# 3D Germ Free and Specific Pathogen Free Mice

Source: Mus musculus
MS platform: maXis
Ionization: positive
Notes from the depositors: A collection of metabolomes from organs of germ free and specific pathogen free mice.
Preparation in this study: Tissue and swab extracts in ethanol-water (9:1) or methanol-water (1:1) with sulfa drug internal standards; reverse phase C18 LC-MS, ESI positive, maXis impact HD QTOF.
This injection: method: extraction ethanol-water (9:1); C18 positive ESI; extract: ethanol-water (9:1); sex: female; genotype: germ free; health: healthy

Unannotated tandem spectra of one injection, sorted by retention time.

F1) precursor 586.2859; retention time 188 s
Peak m/z	relative abundance
110.0720	424
129.1029	299
155.0928	243
167.1230	181
266.1220	327
503.1397	181
512.2095	185
553.2603	197
584.2620	223
586.2914	1000

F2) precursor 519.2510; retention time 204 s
Peak m/z	relative abundance
86.0954	900
101.0704	765
130.0881	853
143.1177	682
147.1157	718
260.1065	694
282.1501	1000
286.1368	712
401.7057	676
519.2432	806

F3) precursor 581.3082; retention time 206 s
Peak m/z	relative abundance
145.0948	303
169.0596	321
186.0852	707
215.1397	1000
243.1313	463
244.1294	350
257.1217	253
397.2085	289
414.2350	263
563.2832	685

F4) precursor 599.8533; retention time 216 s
Peak m/z	relative abundance
144.1228	182
185.0906	202
282.1755	188
318.1830	194
371.2300	192
397.2057	280
441.7827	221
510.2927	222
514.8080	213
599.8555	1000

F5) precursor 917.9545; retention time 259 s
Peak m/z	relative abundance
207.0583	552
215.1374	1000
251.1037	455
259.1012	461
528.1401	469
538.1967	490
798.3917	573
823.4109	476
915.0820	615
915.9842	490

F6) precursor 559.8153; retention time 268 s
Peak m/z	relative abundance
199.1793	613
227.1759	945
228.1836	427
248.1222	486
326.2452	1000
327.2374	443
385.1937	427
421.3505	482
462.2680	620
531.2525	893

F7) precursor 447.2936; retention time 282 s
Peak m/z	relative abundance
87.8630	141
175.0765	137
175.1002	133
177.0600	117
190.0417	115
233.1420	122
237.1351	130
243.1171	119
285.9296	111
447.2892	1000

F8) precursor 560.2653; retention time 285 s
Peak m/z	relative abundance
121.1003	98
130.0629	133
184.1496	98
333.1440	95
338.2538	169
378.9834	95
424.1130	104
554.2408	125
557.2408	98
560.2614	1000

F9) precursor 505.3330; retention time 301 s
Peak m/z	relative abundance
126.9016	151
141.0211	142
179.1422	104
212.1503	129
213.1271	117
226.0156	118
252.0998	109
255.1770	109
398.7975	115
505.3351	1000

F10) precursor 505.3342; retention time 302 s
Peak m/z	relative abundance
171.0804	133
173.1250	120
182.1186	139
186.2027	124
208.0647	125
353.0023	122
353.4169	154
438.0961	142
451.0870	122
505.3306	1000

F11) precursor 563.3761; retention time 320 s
Peak m/z	relative abundance
86.0961	129
253.1110	124
279.0303	122
282.1503	138
321.2391	145
351.2079	131
399.0995	124
450.0890	126
480.4772	147
563.3764	1000

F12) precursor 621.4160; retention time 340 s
Peak m/z	relative abundance
105.0699	162
159.1158	121
233.1082	143
299.0751	113
437.2141	117
485.2250	134
528.2355	111
538.9666	141
577.1721	115
621.4184	1000

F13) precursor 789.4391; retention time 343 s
Peak m/z	relative abundance
120.9887	114
129.1035	117
198.1443	119
286.8006	100
301.1691	96
331.0621	108
400.0731	114
556.8666	96
639.7585	101
789.4350	1000

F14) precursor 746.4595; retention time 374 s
Peak m/z	relative abundance
104.1104	140
110.0546	131
246.1293	118
437.1920	1000
437.2972	144
438.1973	402
439.1964	137
486.2589	121
533.2180	121
673.1767	120

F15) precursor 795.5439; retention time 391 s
Peak m/z	relative abundance
118.0896	97
323.0483	110
419.7240	115
421.0446	104
457.2194	104
473.2043	104
515.7156	101
751.2161	99
793.0820	99
795.5400	1000

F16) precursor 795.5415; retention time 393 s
Peak m/z	relative abundance
101.0922	110
117.0979	128
120.0830	118
151.0368	132
175.1282	110
184.0713	141
406.2036	114
473.1833	136
587.9725	120
795.5442	1000

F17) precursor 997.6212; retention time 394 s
Peak m/z	relative abundance
104.1072	111
184.0709	71
478.3311	87
502.3312	86
520.3388	1000
520.4083	53
521.3419	443
522.3431	68
542.3226	252
543.3265	64

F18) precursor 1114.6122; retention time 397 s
Peak m/z	relative abundance
104.1062	117
380.1877	99
483.2470	117
542.3176	1000
543.3235	586
544.3343	162
552.3163	96
838.5152	116
919.0666	97
1089.0125	128

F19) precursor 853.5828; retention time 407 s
Peak m/z	relative abundance
104.1061	421
203.0489	199
309.1596	136
518.3232	691
519.3361	167
561.3419	154
570.2454	154
739.3857	134
851.0132	175
853.5854	1000

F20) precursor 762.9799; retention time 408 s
Peak m/z	relative abundance
104.1056	1000
180.7929	139
184.0711	116
184.0900	135
459.2472	161
460.2428	150
497.3615	131
518.3194	972
519.3241	296
762.9775	150

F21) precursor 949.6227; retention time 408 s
Peak m/z	relative abundance
104.1090	185
127.0001	113
184.0740	180
379.2346	118
496.3374	1000
497.0885	113
497.3459	474
498.3476	198
518.3156	141
519.3294	206

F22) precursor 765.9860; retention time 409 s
Peak m/z	relative abundance
58.0253	94
104.1058	374
278.1508	111
352.6508	90
459.2469	144
496.3379	108
518.3207	1000
519.3279	238
548.8690	102
764.0123	115

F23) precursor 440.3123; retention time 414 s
Peak m/z	relative abundance
97.1005	117
98.9808	123
151.0711	171
155.0353	158
242.1448	132
265.1486	119
266.2838	1000
267.2873	305
284.2939	280
303.1078	126

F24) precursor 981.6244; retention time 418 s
Peak m/z	relative abundance
104.1041	133
438.2751	95
502.3253	83
518.3549	86
522.3488	128
544.3373	1000
545.3427	296
546.3409	102
569.3055	72
639.3600	82

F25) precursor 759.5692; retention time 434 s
Peak m/z	relative abundance
138.1024	105
158.0248	95
184.0095	107
184.0729	1000
184.1012	126
254.2131	112
279.2300	103
282.2877	107
475.2113	108
648.0419	110

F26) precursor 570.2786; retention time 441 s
Peak m/z	relative abundance
69.9197	149
83.0869	177
124.9437	149
126.9376	160
134.0652	132
392.8894	132
465.2323	503
466.2347	292
483.2448	1000
484.2560	203

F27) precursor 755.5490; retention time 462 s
Peak m/z	relative abundance
157.1205	139
165.0251	153
184.0724	1000
223.0197	137
330.2085	134
365.2376	146
367.3072	146
569.1022	139
697.5374	169
752.5302	164

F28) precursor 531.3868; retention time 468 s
Peak m/z	relative abundance
99.9880	167
104.1065	144
142.1306	172
260.1776	111
289.0641	108
315.0558	124
355.1906	129
365.2141	111
433.0515	158
531.3876	1000

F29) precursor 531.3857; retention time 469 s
Peak m/z	relative abundance
95.0823	108
176.9991	110
177.0573	132
298.1891	123
327.2274	112
341.3135	112
358.0622	106
411.9207	147
517.2919	119
531.3858	1000

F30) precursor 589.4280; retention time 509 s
Peak m/z	relative abundance
122.0691	119
125.0610	104
178.1274	147
222.8917	129
353.2753	119
355.1566	116
359.1990	110
393.2438	104
413.3945	110
589.4261	1000

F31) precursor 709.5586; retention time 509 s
Peak m/z	relative abundance
349.3180	53
350.2754	57
353.2648	848
353.9364	50
354.2688	160
355.2761	61
379.2802	1000
379.3338	56
380.2842	224
381.2902	87

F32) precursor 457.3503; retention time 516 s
Peak m/z	relative abundance
93.0312	96
115.9585	91
137.0997	82
217.0486	81
255.0473	80
313.2695	122
314.3788	93
316.7411	94
383.2136	91
457.3475	1000

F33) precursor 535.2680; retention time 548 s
Peak m/z	relative abundance
103.0765	69
117.9598	62
216.1618	62
282.2824	149
357.2093	62
435.2483	110
447.2131	138
506.1466	59
507.2749	114
535.2680	1000

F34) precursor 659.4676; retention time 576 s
Peak m/z	relative abundance
157.0988	134
160.0425	132
162.9044	132
231.1367	151
254.2983	134
341.1848	147
379.3239	132
439.2075	132
656.4326	143
659.4687	1000

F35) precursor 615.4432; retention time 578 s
Peak m/z	relative abundance
130.9644	150
184.8839	110
254.1904	116
285.8257	122
313.3077	114
318.2176	136
380.2496	146
431.1749	128
611.8672	116
615.4474	1000

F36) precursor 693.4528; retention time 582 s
Peak m/z	relative abundance
95.0901	122
154.0567	111
177.1128	135
211.0934	124
389.1040	122
437.2166	156
467.0991	124
505.3523	158
529.3926	116
693.4578	1000

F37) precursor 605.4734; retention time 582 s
Peak m/z	relative abundance
157.1537	128
307.2234	230
321.2404	102
356.1465	109
418.1736	93
515.3903	99
588.4426	125
590.0086	94
603.4112	198
605.4727	1000

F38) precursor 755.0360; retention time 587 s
Peak m/z	relative abundance
117.0907	369
175.1306	336
184.0742	1000
186.1223	273
233.1746	247
244.1757	325
273.1942	209
418.7917	205
546.6645	174
755.0397	386

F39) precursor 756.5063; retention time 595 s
Peak m/z	relative abundance
115.0728	109
129.9066	126
184.0721	1000
185.0725	190
244.1706	135
274.1904	101
287.6868	115
316.8507	106
621.4163	162
669.5412	128

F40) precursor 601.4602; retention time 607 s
Peak m/z	relative abundance
256.2549	125
270.9642	125
280.2570	134
283.1798	155
312.2955	127
413.9647	134
415.3734	136
422.1626	146
433.3326	125
601.4621	1000

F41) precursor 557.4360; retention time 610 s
Peak m/z	relative abundance
87.0394	117
90.9776	169
95.0862	147
184.8921	135
190.8920	149
191.9068	117
231.1428	126
398.8930	117
415.1059	124
557.4354	1000

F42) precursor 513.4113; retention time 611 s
Peak m/z	relative abundance
89.0596	103
123.1170	107
184.8939	115
190.8978	120
227.1741	103
317.2227	110
318.8048	110
354.8137	131
401.4904	103
513.4091	1000

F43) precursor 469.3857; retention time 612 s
Peak m/z	relative abundance
107.0539	113
134.9968	85
182.8922	83
184.8931	102
197.0437	165
228.1309	88
270.2389	93
295.2652	117
362.2274	104
469.3839	1000

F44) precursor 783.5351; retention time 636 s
Peak m/z	relative abundance
87.0432	509
117.0894	514
177.1233	476
200.1201	1000
203.1267	462
204.1315	665
261.1690	382
319.2069	481
781.5540	458
783.5398	429

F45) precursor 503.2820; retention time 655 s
Peak m/z	relative abundance
135.0059	118
184.8923	165
241.0201	150
313.9101	150
399.4057	141
444.3638	126
457.2769	210
459.2916	133
501.3769	173
503.2797	1000

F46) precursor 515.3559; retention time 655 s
Peak m/z	relative abundance
110.0694	143
165.0198	140
256.2709	268
283.2669	140
298.8693	145
329.2083	147
401.2591	161
411.2724	143
513.4210	173
515.3573	1000

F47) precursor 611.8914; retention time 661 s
Peak m/z	relative abundance
216.9697	118
243.9486	106
313.1832	368
353.3539	116
553.3904	1000
554.3917	366
555.3828	168
565.5687	319
566.5556	139
611.8896	173

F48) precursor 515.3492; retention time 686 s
Peak m/z	relative abundance
181.9493	159
229.0739	129
259.1295	146
322.1584	157
347.0326	150
380.7805	142
469.3143	211
494.3176	142
513.3390	138
515.3464	1000

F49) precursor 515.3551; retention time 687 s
Peak m/z	relative abundance
131.0898	114
158.9608	194
160.0353	97
205.0453	136
274.8792	103
371.1613	123
381.0611	129
449.2004	125
513.3351	104
515.3540	1000

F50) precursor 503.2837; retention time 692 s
Peak m/z	relative abundance
111.1064	110
136.9998	98
158.9634	98
168.0754	112
172.9815	91
231.0950	101
264.8124	96
457.2776	96
501.3718	178
503.2816	1000

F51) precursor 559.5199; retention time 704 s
Peak m/z	relative abundance
90.9786	168
137.0999	168
192.0367	166
273.1321	150
457.2865	174
515.3266	238
521.6152	148
557.3373	145
557.4992	225
559.5181	1000

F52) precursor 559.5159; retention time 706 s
Peak m/z	relative abundance
110.0319	130
201.9574	134
216.9211	171
287.0506	128
313.8756	134
349.2299	134
389.1834	130
515.3151	222
516.3306	224
559.5164	1000

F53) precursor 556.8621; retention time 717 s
Peak m/z	relative abundance
107.9688	600
157.1237	657
161.0788	676
177.0651	553
178.9827	562
216.9228	914
218.9197	1000
223.8899	553
286.9823	581
554.4265	609

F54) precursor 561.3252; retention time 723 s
Peak m/z	relative abundance
216.9134	168
257.1080	137
282.2721	192
399.2301	147
469.3221	144
515.3251	182
515.4572	149
559.3790	721
559.5156	1000
561.3220	695

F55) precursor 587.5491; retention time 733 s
Peak m/z	relative abundance
158.9649	474
162.0537	139
163.0751	161
163.8452	159
184.8909	137
226.9502	195
266.0628	135
344.7681	144
351.0564	159
587.5488	1000

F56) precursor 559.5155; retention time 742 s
Peak m/z	relative abundance
90.9752	135
109.0793	111
158.9626	198
226.9513	190
290.9642	100
457.2716	104
475.0739	98
515.3258	170
537.3550	101
559.5192	1000

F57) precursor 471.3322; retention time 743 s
Peak m/z	relative abundance
104.9748	100
148.9318	102
263.0952	143
314.8492	100
354.1442	98
371.1628	122
425.2939	102
469.3741	114
469.4330	104
471.3304	1000

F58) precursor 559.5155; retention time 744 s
Peak m/z	relative abundance
148.9894	155
160.9646	171
162.9910	166
220.0521	157
226.9568	248
341.2148	189
364.7743	155
515.3177	337
557.4534	182
559.5187	1000

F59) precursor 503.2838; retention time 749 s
Peak m/z	relative abundance
82.9479	162
159.1244	178
176.0703	215
201.9099	154
206.9891	178
252.8943	181
457.2785	173
458.2943	154
501.3838	189
503.2817	1000

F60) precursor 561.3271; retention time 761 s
Peak m/z	relative abundance
158.9612	341
184.8866	144
198.9940	128
226.9522	154
289.8940	128
515.4241	128
559.3829	399
559.5190	858
559.6216	142
561.3253	1000
